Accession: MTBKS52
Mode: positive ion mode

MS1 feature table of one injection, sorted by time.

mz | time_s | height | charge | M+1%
169.981 | 619 | 1.2e1 | - | -
404.308 | 621 | 1.3e1 | - | -
102.010 | 621 | 7.1e0 | - | -
111.524 | 621 | 2.5e1 | - | -
101.079 | 621 | 1.2e1 | - | -
261.220 | 622 | 2.7e1 | - | -
381.240 | 622 | 1.9e1 | - | -
111.987 | 622 | 1.6e1 | - | -
128.954 | 623 | 3.8e1 | - | -
498.290 | 623 | 1.9e1 | - | -
143.960 | 623 | 1.5e1 | - | -
141.966 | 623 | 4.1e1 | - | -
731.243 | 623 | 2.8e1 | - | -
730.245 | 624 | 3.6e1 | - | -
130.968 | 624 | 3.1e1 | - | -
569.192 | 624 | 1.1e1 | - | -
112.522 | 625 | 1.4e1 | - | -
169.980 | 625 | 1.5e1 | - | -
110.524 | 626 | 6.1e0 | - | -
241.886 | 626 | 1.5e1 | - | -
101.076 | 626 | 1.2e1 | - | -
391.277 | 626 | 5.3e0 | - | -
165.992 | 627 | 1.0e1 | - | -
115.969 | 627 | 2.3e1 | - | -
240.092 | 627 | 7.1e0 | - | -
452.223 | 628 | 1.6e1 | - | -
113.969 | 628 | 5.1e1 | - | -
141.963 | 628 | 4.4e1 | - | -
116.973 | 629 | 1.0e1 | - | -
412.196 | 629 | 8.9e0 | - | -
102.017 | 629 | 1.1e1 | - | -
184.987 | 631 | 2.1e1 | - | -
154.978 | 631 | 1.8e1 | - | -
145.948 | 631 | 1.8e1 | - | -
111.985 | 631 | 1.2e1 | - | -
130.013 | 632 | 1.9e1 | - | -
128.957 | 632 | 3.7e1 | - | -
117.963 | 632 | 9.8e0 | - | -
695.348 | 633 | 3.5e1 | 1 | 28
112.523 | 633 | 1.3e1 | - | -
366.128 | 633 | 1.0e1 | - | -
368.139 | 633 | 1.0e1 | - | -
261.216 | 633 | 3.9e1 | - | -
110.024 | 633 | 3.0e1 | - | -
515.294 | 634 | 1.5e1 | - | -
109.107 | 634 | 5.2e0 | - | -
186.961 | 634 | 3.9e1 | - | -
367.134 | 634 | 3.4e1 | - | -
223.987 | 634 | 9.1e0 | - | -
335.246 | 635 | 4.8e1 | - | -
139.990 | 635 | 2.7e1 | - | -
101.071 | 635 | 7.7e0 | - | -
705.790 | 635 | 7.1e0 | - | -
730.224 | 636 | 5.5e1 | - | -
241.885 | 636 | 1.1e1 | - | -
102.016 | 636 | 1.1e1 | - | -
336.266 | 636 | 1.0e1 | - | -
158.006 | 637 | 3.5e1 | - | -
139.994 | 637 | 2.2e1 | - | -
468.285 | 637 | 1.4e1 | - | -
242.867 | 638 | 7.1e0 | - | -
125.966 | 638 | 6.1e0 | - | -
128.958 | 638 | 2.9e1 | - | -
186.954 | 638 | 2.9e1 | - | -
731.249 | 638 | 2.4e1 | - | -
115.970 | 639 | 2.1e1 | - | -
241.875 | 639 | 1.6e1 | - | -
141.963 | 641 | 4.1e1 | - | -
468.280 | 641 | 8.1e0 | - | -
617.212 | 641 | 1.6e1 | - | -
100.015 | 641 | 7.1e0 | - | -
142.994 | 641 | 7.1e0 | - | -
128.960 | 642 | 3.3e1 | - | -
258.881 | 642 | 7.1e0 | - | -
184.984 | 643 | 1.8e1 | - | -
492.228 | 643 | 1.3e1 | - | -
169.976 | 643 | 1.0e1 | - | -
186.958 | 643 | 3.7e1 | - | -
143.042 | 644 | 6.1e0 | - | -
115.969 | 645 | 2.0e1 | - | -
143.963 | 645 | 1.9e1 | - | -
113.019 | 645 | 1.5e1 | - | -
130.973 | 645 | 3.2e1 | - | -
186.961 | 647 | 4.3e1 | - | -
126.971 | 647 | 7.1e0 | - | -
130.011 | 648 | 1.5e1 | - | -
117.966 | 648 | 9.1e0 | - | -
115.965 | 650 | 1.5e1 | - | -
128.955 | 650 | 2.7e1 | - | -
112.520 | 650 | 1.0e1 | - | -
101.513 | 650 | 7.1e0 | - | -
110.022 | 651 | 2.9e1 | - | -
102.022 | 651 | 1.3e1 | - | -
111.524 | 651 | 2.3e1 | - | -
101.075 | 652 | 1.3e1 | - | -
130.969 | 653 | 2.9e1 | - | -
110.521 | 653 | 6.1e0 | - | -
111.986 | 654 | 1.4e1 | - | -
775.371 | 654 | 1.3e1 | - | -
130.973 | 655 | 2.9e1 | - | -
